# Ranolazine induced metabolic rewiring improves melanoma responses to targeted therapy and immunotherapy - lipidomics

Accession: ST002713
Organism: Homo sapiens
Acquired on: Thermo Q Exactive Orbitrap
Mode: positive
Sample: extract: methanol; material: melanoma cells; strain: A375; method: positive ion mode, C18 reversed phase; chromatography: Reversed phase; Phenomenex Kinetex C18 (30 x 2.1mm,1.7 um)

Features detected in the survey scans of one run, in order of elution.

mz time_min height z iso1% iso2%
376.2330 3.63 1.1e5 - - -
402.2850 3.63 1.1e5 - - -
257.1387 3.63 1.1e5 - - -
474.3068 3.63 1.1e5 - - -
221.1176 3.63 1.0e5 - - -
458.3115 3.63 1.0e5 - - -
460.3274 3.63 1.0e5 - - -
145.1013 3.63 1.0e5 - - -
766.5815 3.63 1.0e5 - - -
173.1326 3.63 1.0e5 - - -
418.2800 3.63 1.0e5 - - -
520.3490 3.63 9.9e4 - - -
327.1808 3.63 9.8e4 - - -
149.0964 3.63 9.8e4 - - -
207.1384 3.63 9.7e4 - - -
404.2282 3.63 9.4e4 - - -
292.1758 3.63 9.3e4 - - -
490.3380 3.63 9.3e4 - - -
444.2955 3.63 9.2e4 - - -
208.1183 3.63 8.9e4 - - -
136.1123 3.63 8.9e4 - - -
212.1285 3.63 8.9e4 - - -
309.1701 3.63 8.8e4 - - -
219.1383 3.63 8.7e4 - - -
506.2972 3.63 8.7e4 - - -
404.2648 3.63 8.5e4 - - -
153.0549 3.63 8.5e4 - - -
532.3486 3.63 8.3e4 - - -
492.2813 3.63 7.9e4 - - -
221.1540 3.63 7.6e4 - - -
225.2093 3.65 2.9e5 - - -
149.1326 3.65 2.5e5 - - -
211.1937 3.65 2.4e5 - - -
854.8028 3.65 2.4e5 - - -
153.0912 3.65 2.3e5 - - -
139.0756 3.65 2.3e5 - - -
219.2109 3.65 2.2e5 - - -
478.3172 3.65 2.1e5 - - -
197.2015 3.65 2.0e5 - - -
201.1638 3.65 1.8e5 - - -
673.5904 3.65 1.7e5 - - -
1265.1849 3.65 1.7e5 - - -
370.3453 3.65 1.7e5 - - -
392.2284 3.65 1.6e5 - - -
313.2886 3.65 1.6e5 - - -
193.1227 3.65 1.6e5 - - -
504.3537 3.65 1.5e5 - - -
217.1952 3.65 1.5e5 - - -
284.2952 3.65 1.4e5 - - -
195.1019 3.65 1.3e5 - - -
446.3114 3.65 1.3e5 - - -
133.1013 3.65 1.3e5 - - -
448.2549 3.65 1.2e5 - - -
139.1119 3.65 1.2e5 - - -
432.2958 3.65 1.2e5 - - -
516.3536 3.65 1.2e5 - - -
205.1952 3.65 1.1e5 - - -
462.3064 3.65 1.1e5 - - -
502.3377 3.65 1.1e5 - - -
546.3647 3.65 1.0e5 - - -
187.1483 3.65 1.0e5 - - -
418.2442 3.65 1.0e5 - - -
191.1796 3.65 1.0e5 - - -
504.3174 3.65 9.2e4 - - -
315.1808 3.65 9.0e4 - - -
419.3159 3.65 8.8e4 - - -
151.1484 3.65 8.4e4 - - -
460.2910 3.65 8.3e4 - - -
374.2541 3.65 8.0e4 - - -
385.2227 3.65 7.9e4 - - -
345.1915 3.65 7.5e4 - - -
448.2911 3.65 7.2e4 - - -
392.2885 3.67 3.0e5 - - -
191.1069 3.67 2.2e5 - - -
318.1916 3.67 1.8e5 - - -
197.1175 3.67 1.5e5 - - -
283.1544 3.67 1.3e5 - - -
225.1125 3.67 1.1e5 - - -
288.2538 3.67 9.2e4 - - -
155.0705 3.67 9.2e4 - - -
357.1915 3.67 9.0e4 - - -
163.1120 3.67 8.9e4 - - -
408.2236 3.67 7.8e4 - - -
434.2392 3.67 7.7e4 - - -
696.6642 3.69 2.5e5 - - -
255.1594 3.69 1.3e5 - - -
297.1702 3.69 1.1e5 - - -
313.1651 3.69 9.1e4 - - -
225.1489 3.69 9.0e4 - - -
332.1708 3.69 8.2e4 - - -
155.1069 3.71 1.7e5 - - -
466.2599 3.71 1.5e5 - - -
165.0913 3.71 1.5e5 - - -
239.1281 3.71 1.2e5 - - -
419.2435 3.71 1.1e5 - - -
253.1802 3.71 8.9e4 - - -
432.2598 3.71 8.5e4 - - -
239.1645 3.71 8.3e4 - - -
151.0756 3.71 8.0e4 - - -
369.2279 3.71 7.6e4 - - -
